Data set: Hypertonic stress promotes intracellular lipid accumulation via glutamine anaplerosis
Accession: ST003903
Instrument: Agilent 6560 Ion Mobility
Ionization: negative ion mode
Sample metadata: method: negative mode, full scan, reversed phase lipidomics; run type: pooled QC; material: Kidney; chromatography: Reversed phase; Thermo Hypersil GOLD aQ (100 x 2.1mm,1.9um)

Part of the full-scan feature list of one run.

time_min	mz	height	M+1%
21.67	329.0052	1.3e4	-
21.69	264.9959	1.3e4	-
21.69	260.9966	9.7e3	-
21.70	317.1600	9.7e3	-
21.72	305.0207	1.3e4	-
21.72	255.0053	1.1e4	-
21.74	327.0022	1.3e4	-
21.74	369.0337	1.1e4	-
21.75	271.0004	9.4e3	-
21.75	199.0007	8.5e3	-
21.77	335.0066	1.3e4	-
21.77	267.0060	1.0e4	-
21.77	266.9879	1.0e4	-
21.79	242.9876	1.4e4	-
21.79	357.1900	7.7e3	-
21.80	238.9946	8.1e3	-
21.80	243.1234	7.9e3	-
21.82	385.0114	1.5e4	-
21.82	304.9967	1.3e4	-
21.82	271.0180	7.7e3	-
21.87	441.0111	1.6e4	-
21.87	207.0045	8.1e3	-
21.89	349.0077	1.5e4	-
21.89	315.0091	1.2e4	-
21.89	166.9937	7.7e3	-
21.92	347.0078	1.2e4	-
21.95	1177.0784	7.9e3	-
21.97	301.0047	1.7e4	-
21.97	162.9828	1.2e4	-
21.97	265.0090	9.4e3	-
21.99	311.1690	1.4e4	-
22.00	283.0040	1.4e4	-
22.02	262.9939	1.4e4	-
22.02	285.0010	1.3e4	-
22.04	260.9960	1.1e4	-
22.05	389.0098	1.5e4	-
22.05	523.0221	1.2e4	-
22.05	369.0322	1.1e4	-
22.07	421.1881	1.9e4	-
22.07	327.0021	1.2e4	-
22.07	1153.0781	7.9e3	-
22.09	207.0051	7.8e3	-
22.10	254.9930	1.5e4	-
22.10	264.9910	1.4e4	-
22.10	357.1896	8.6e3	-
22.10	313.2379	8.1e3	-
22.12	251.0010	1.1e4	-
22.14	260.9989	9.5e3	-
22.15	713.0391	1.3e4	-
22.15	489.0199	1.2e4	-
22.17	336.9991	1.4e4	-
22.17	214.9949	1.0e4	-
22.19	305.0072	1.3e4	-
22.19	185.0277	9.9e3	-
22.20	230.9970	1.2e4	-
22.22	276.9959	1.8e4	-
22.22	283.0032	1.2e4	-
22.22	215.1283	8.4e3	-
22.24	409.0106	1.4e4	-
22.24	292.9985	1.0e4	-
22.25	325.1851	1.7e4	-
22.25	242.9912	1.5e4	-
22.25	801.0484	1.3e4	-
22.25	337.0279	1.1e4	-
22.29	299.0010	1.4e4	-
22.30	357.0044	1.7e4	-
22.30	155.0713	1.2e4	-
22.30	267.0048	1.0e4	-
22.32	349.0064	1.5e4	-
22.32	489.0184	1.2e4	-
22.32	299.1498	1.0e4	-
22.33	335.0061	1.3e4	-
22.33	305.0204	1.1e4	-
22.33	266.9998	1.1e4	-
22.33	373.1859	9.1e3	-
22.35	317.0037	1.4e4	-
22.37	369.0038	1.7e4	-
22.38	254.9882	1.5e4	-
22.38	264.9973	1.2e4	-
22.40	315.0066	1.4e4	-
22.42	377.0103	1.3e4	-
22.42	232.9849	8.5e3	-
22.43	244.9965	1.3e4	-
22.47	251.0033	9.7e3	-
22.47	127.0399	9.4e3	-
22.48	271.0173	8.8e3	-
22.50	419.0136	1.4e4	-
22.50	270.9987	1.0e4	-
22.50	207.0051	7.8e3	-
22.52	305.0082	1.3e4	-
22.52	265.0092	8.6e3	-
22.53	230.9876	1.2e4	-
22.53	231.0038	1.2e4	-
22.53	264.9911	1.2e4	-
22.53	387.2015	8.3e3	-
22.53	373.1859	8.2e3	-
22.55	297.0020	1.3e4	-
22.55	267.0048	1.0e4	-
22.57	294.9973	1.1e4	-
22.57	293.0007	1.1e4	-
22.57	214.9952	9.2e3	-
22.58	283.0046	1.2e4	-
22.58	260.9959	8.7e3	-
22.62	243.1233	9.3e3	-
22.65	337.0275	8.7e3	-
22.68	201.1129	9.7e3	-
22.72	257.1388	9.2e3	-
22.72	250.9945	7.7e3	-
22.73	299.1495	8.2e3	-
22.80	872.6376	2.6e4	49
22.80	878.5134	7.7e3	-
22.82	870.6218	1.6e4	52
22.82	774.5491	1.1e4	-
22.82	273.0977	8.1e3	-
22.83	786.5291	2.4e4	52
22.83	842.5910	2.2e4	52
22.83	802.5603	1.7e4	59
22.83	840.5752	8.2e3	58
22.85	814.5594	1.9e4	51
22.85	273.1342	1.4e4	-
22.85	215.0923	1.3e4	-
22.87	812.5422	1.3e4	-
22.87	345.1556	8.1e3	-
22.88	259.1183	1.6e4	-
22.88	100.9334	1.2e4	-
22.88	276.9985	8.2e3	-
22.97	231.0872	2.2e4	-
22.97	145.0505	1.4e4	-
22.98	596.5261	2.1e4	-
23.05	506.3326	1.1e4	-
23.08	804.5745	1.5e4	49
23.18	146.9650	1.1e4	-
23.30	304.9137	7.8e3	-
23.40	184.9499	9.5e3	10
23.51	136.9832	1.3e4	-
23.65	206.9723	1.6e4	-
27.40	180.9882	1.3e4	-
27.46	244.9844	7.7e3	-
27.71	276.9948	1.1e4	-
27.84	245.0007	8.6e3	-
27.88	421.1866	2.2e4	27
27.89	355.0169	1.2e4	-
27.89	201.1129	8.6e3	-
27.98	236.9966	9.7e3	-
28.06	301.0052	7.9e3	-
28.19	254.9872	7.8e3	-
28.21	230.9881	1.0e4	-
28.29	262.9934	1.0e4	-
28.31	301.0049	8.1e3	-
28.32	294.9942	7.7e3	-
28.34	387.0216	9.9e3	-
28.36	286.9941	1.0e4	-
28.36	254.9893	8.8e3	-
28.41	419.0213	8.0e3	-
28.46	215.1283	1.4e4	18
28.46	274.9963	9.9e3	-
28.51	280.9986	1.0e4	-
28.54	242.9889	1.2e4	-
28.54	289.0066	1.0e4	-
28.54	269.0005	9.1e3	-
28.56	387.0148	9.5e3	-
28.59	301.0033	1.1e4	-
28.59	262.9940	9.4e3	-
28.59	266.9877	7.9e3	-
28.61	286.9938	9.6e3	-
28.61	333.0090	7.8e3	-
28.64	254.9870	1.0e4	-
28.67	295.0008	8.3e3	-
28.76	369.0069	8.0e3	-
28.77	323.0049	1.1e4	-
28.77	286.9973	1.0e4	-
28.79	401.0090	1.1e4	17
28.84	264.9942	8.3e3	-
28.85	337.0014	8.8e3	-
28.87	317.0032	1.0e4	-
28.87	282.9992	7.7e3	-
28.89	323.0095	1.1e4	-
28.89	451.0199	8.9e3	20
28.89	305.0024	8.6e3	-
28.90	345.0028	8.0e3	-
29.00	419.0110	9.1e3	-
29.02	229.1442	1.5e4	17
29.04	324.9980	1.1e4	-
29.04	367.0095	8.5e3	-
29.07	337.0072	8.2e3	-
29.07	316.9977	7.7e3	-
29.10	429.0119	7.8e3	-
29.12	273.0147	8.4e3	-
29.14	445.0167	8.4e3	-
29.15	353.0077	9.7e3	-
29.15	451.0055	9.7e3	-
29.15	284.9995	9.3e3	-
29.17	304.9991	8.6e3	-
29.19	264.9930	8.5e3	-
29.20	335.0017	1.0e4	-
29.24	365.0060	8.1e3	-
29.32	451.0121	1.0e4	-
29.32	337.0008	9.8e3	-
29.34	451.0346	7.8e3	-
29.35	501.0216	1.1e4	-
